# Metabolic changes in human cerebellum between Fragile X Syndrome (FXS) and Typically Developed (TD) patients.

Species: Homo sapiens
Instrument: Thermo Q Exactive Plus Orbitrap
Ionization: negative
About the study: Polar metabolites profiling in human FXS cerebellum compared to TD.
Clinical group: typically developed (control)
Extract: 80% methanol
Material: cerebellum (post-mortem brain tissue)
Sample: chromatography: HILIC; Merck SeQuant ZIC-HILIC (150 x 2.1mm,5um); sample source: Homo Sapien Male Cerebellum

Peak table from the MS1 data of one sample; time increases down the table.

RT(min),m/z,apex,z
5.57,139.006,2.6e4,-
5.57,113.034,2.6e4,-
5.57,107.049,2.5e4,-
5.57,352.051,2.3e4,-
5.58,289.056,9.1e4,1
5.58,268.071,3.3e4,-
5.60,91.029,1.1e5,-
5.60,131.035,8.3e4,-
5.60,176.056,5.9e4,-
5.60,230.012,3.5e4,-
5.60,173.046,3.4e4,-
5.60,366.999,3.0e4,1
5.60,97.028,3.0e4,-
5.60,213.089,2.9e4,-
5.60,110.023,2.6e4,-
5.60,190.073,2.3e4,-
5.60,322.115,3.6e4,1
5.62,148.043,1.4e5,-
5.62,330.069,9.1e4,1
5.62,119.034,4.7e4,-
5.62,396.116,4.6e4,1
5.62,225.966,4.3e4,-
5.62,837.849,4.0e4,-
5.62,116.931,3.1e4,-
5.62,267.953,2.8e4,-
5.62,385.009,2.8e4,-
5.62,418.098,2.7e4,-
5.62,74.989,2.1e4,-
5.62,478.162,3.7e4,-
5.62,406.991,2.6e4,1
5.64,84.008,1.8e5,-
5.64,150.016,8.3e4,-
5.64,190.009,2.5e4,-
5.64,535.155,2.2e4,1
5.64,209.949,2.1e4,-
5.64,165.990,2.0e4,-
5.65,228.960,7.3e4,1
5.67,121.028,1.9e5,-
5.67,838.844,1.5e5,1
5.67,213.012,8.6e4,-
